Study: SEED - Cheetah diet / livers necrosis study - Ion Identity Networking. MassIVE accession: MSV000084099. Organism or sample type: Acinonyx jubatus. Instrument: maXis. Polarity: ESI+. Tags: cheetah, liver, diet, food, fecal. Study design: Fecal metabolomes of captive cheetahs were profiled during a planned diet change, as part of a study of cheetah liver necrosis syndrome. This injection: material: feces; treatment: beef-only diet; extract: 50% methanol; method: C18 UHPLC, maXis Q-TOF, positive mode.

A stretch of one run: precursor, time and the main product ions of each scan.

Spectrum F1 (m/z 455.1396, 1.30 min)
324.1085 150
323.1100 283
295.1154 79
229.0623 114
193.0992 184
191.0821 104
189.0676 433
174.0595 301
160.0438 60
128.0524 161
122.0611 410
119.0883 55
118.0863 999

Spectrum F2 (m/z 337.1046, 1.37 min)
303.0816 39
203.0818 37
190.0237 54
189.0683 46
189.0264 999
187.0522 37
159.0699 41
155.0378 782
146.0613 57
138.0117 83
127.0508 60
126.0374 41
122.0600 38
113.0165 108
107.0487 93
82.0651 40

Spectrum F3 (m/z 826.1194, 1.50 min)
623.0322 154
622.0290 999
205.0970 125
189.0737 47
188.0706 285

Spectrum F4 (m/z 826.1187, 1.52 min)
623.0309 135
622.0291 999
205.0970 121
189.0741 41
188.0706 332

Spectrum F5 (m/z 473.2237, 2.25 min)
322.1392 100
294.1471 85
224.0730 140
223.0708 999
196.0798 69
195.0767 584
116.0711 166

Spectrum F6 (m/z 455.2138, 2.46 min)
322.1386 54
294.1448 64
224.0742 133
223.0712 999
196.0789 82
195.0766 702
116.0709 113

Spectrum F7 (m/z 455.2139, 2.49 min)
322.1401 68
294.1444 78
224.0739 118
223.0712 999
196.0801 85
195.0765 746
166.0510 31
116.0704 149

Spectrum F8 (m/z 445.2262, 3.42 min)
402.2403 62
401.2388 186
342.1619 90
217.1414 186
216.1381 999
215.1373 46
202.1216 123
201.1158 92
188.1068 121
187.1424 125
186.0986 52
185.0968 322
184.0901 536
116.0701 36
86.0970 77

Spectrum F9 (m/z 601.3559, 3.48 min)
375.1874 49
358.1610 49
357.1765 40
294.1450 92
246.1428 66
244.0925 45
243.1305 42
229.1579 39
229.1198 51
227.1758 149
209.0796 170
200.1828 51
199.1794 199
182.0521 55
181.0491 999
167.0718 187
132.1016 45
86.0969 136

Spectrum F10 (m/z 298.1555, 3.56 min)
298.1534 999
284.1394 66
283.1332 556
269.1145 118
268.1086 850
266.1279 77
240.1136 53
225.1655 47
182.0295 52
180.1044 51
151.0981 62
150.0890 53
147.0553 70
136.0745 52
130.0672 54
110.0973 53
105.0713 62
86.0970 47

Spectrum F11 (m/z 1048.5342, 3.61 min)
1048.5349 675
864.4324 170
863.4337 416
862.4336 893
846.4202 194
845.4236 453
844.4235 999
827.4175 232
826.4045 245
750.3464 139
749.3452 293
732.3400 223
731.3407 442
713.3712 98
713.3210 157
648.2986 248
630.2966 168
612.3303 110

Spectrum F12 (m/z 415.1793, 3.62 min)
408.9920 126
390.9828 158
373.9669 68
372.9690 132
371.1927 161
356.1670 999
329.0324 194
311.0232 120
297.0921 210
296.0840 238
293.0081 92
269.1016 141
269.0802 92
255.0605 86
236.1218 76
235.1175 80
199.0883 128
120.0811 181

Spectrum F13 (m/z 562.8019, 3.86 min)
503.1543 39
370.1335 76
315.0285 55
260.0693 40
259.1014 62
216.1435 155
215.1395 999
214.1207 126
211.1444 60
197.1278 70
183.1487 97
180.0751 38
178.1245 51
177.0553 82
173.1259 42
120.0798 80
86.0986 45
70.0652 116

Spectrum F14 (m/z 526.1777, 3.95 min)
521.1752 40
505.1642 104
504.1662 188
503.1626 999
487.1516 53
486.1538 159
485.1518 558
467.1403 37
405.1971 107
387.1860 91
369.1752 45

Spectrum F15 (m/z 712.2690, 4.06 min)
712.2667 999
569.2361 20
568.2227 69
554.2079 19
552.2217 41
551.2182 103
550.2149 484
535.2432 15
534.2499 60
532.2054 17
498.2310 15
409.2379 40
255.0642 21
148.0042 15

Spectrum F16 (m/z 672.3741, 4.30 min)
514.2802 86
496.2726 126
479.2675 158
478.2618 999
461.2552 120
460.2520 694
378.1726 90
353.2489 168
352.1599 54
336.2413 110
335.2380 667
317.2261 96
253.1590 74
227.1431 86
208.0639 113
171.1138 57
143.1180 71
126.0223 72

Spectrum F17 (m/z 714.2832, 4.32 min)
714.2812 999
699.3057 25
698.3136 118
573.3052 24
554.2433 35
553.2415 45
552.2325 128
536.2635 56
534.1971 32
490.1720 24
480.1936 23
411.2509 28
401.2163 23
137.0596 35

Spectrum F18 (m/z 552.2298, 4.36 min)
552.2302 999
550.3639 50
536.2662 117
534.2183 62
518.2560 134
500.2453 83
482.2411 44
479.2592 53
478.2665 52
411.2527 47
345.2229 51
148.0036 128
86.0980 46

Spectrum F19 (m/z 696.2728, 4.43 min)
696.2717 999
680.3091 29
576.2210 26
536.2225 35
535.2180 63
534.2197 274
519.2586 29
518.2521 72
497.0837 41
441.0962 30
437.2138 19
423.0853 26
247.0806 18
218.0415 20
187.0598 22
148.0041 25
145.0516 23
127.0376 21

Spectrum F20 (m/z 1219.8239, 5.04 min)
815.5580 47
814.5543 155
813.5509 287
796.5445 31
795.5414 57
408.2836 40
407.2795 146
391.2749 41
390.2725 268
389.2693 999
372.2616 102
371.2588 421
355.2559 35
354.2515 211
353.2480 839
336.2418 36
335.2368 146
271.1699 62

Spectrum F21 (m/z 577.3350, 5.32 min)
577.3347 999
575.2952 42
547.1944 47
464.2429 44
463.2357 158
445.2269 257
429.2706 43
415.2468 52
372.2537 49
371.2583 47
229.1633 40
148.0047 75
121.1016 46
120.0816 54

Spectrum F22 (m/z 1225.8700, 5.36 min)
819.5887 39
818.5853 137
817.5823 264
800.5760 39
799.5723 78
391.2849 75
375.2802 38
374.2775 268
373.2742 999
356.2672 145
355.2638 562

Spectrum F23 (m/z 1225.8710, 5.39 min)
818.5878 93
817.5851 182
800.5751 33
799.5718 64
391.2871 57
374.2781 277
373.2740 999
356.2677 144
355.2639 550

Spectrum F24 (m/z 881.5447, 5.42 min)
387.2928 36
386.2884 141
375.2854 31
374.2771 217
373.2729 653
371.2610 42
358.2823 202
357.2778 573
356.2666 298
355.2630 999
339.2665 59
337.2515 75

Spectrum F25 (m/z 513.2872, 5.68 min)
511.3371 41
495.2767 57
415.3206 104
413.2715 37
398.3107 82
397.3111 117
355.2644 48
257.2209 37
256.2118 223
255.2104 999
165.0945 75
161.1314 39
147.1157 46

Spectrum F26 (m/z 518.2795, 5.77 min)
495.2652 140
477.2523 73
468.2683 115
467.2672 502
464.2847 77
463.2871 244
451.2637 76
450.2607 182
449.2551 785
447.2389 83
432.2522 194
431.2475 999
429.2283 95
414.2400 191
413.2360 680
395.2268 153
383.3263 99
145.1005 49

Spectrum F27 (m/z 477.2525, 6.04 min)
468.2725 63
467.2661 155
451.2626 55
450.2627 253
449.2579 999
433.2547 43
432.2529 192
431.2482 679
414.2400 50
413.2392 265
396.2249 34
395.2260 82
304.2669 33

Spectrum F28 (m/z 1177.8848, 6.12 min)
786.5962 84
785.5930 154
376.2934 49
375.2899 184
359.2861 33
358.2827 260
357.2795 999
339.2691 59

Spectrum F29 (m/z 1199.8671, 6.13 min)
808.5778 92
807.5740 174
434.2960 33
433.2929 132
417.2883 43
416.2858 263
415.2824 999

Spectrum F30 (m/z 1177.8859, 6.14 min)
786.5978 52
785.5936 101
376.2932 40
375.2896 165
373.2746 30
359.2855 37
358.2831 255
357.2793 999
339.2691 58
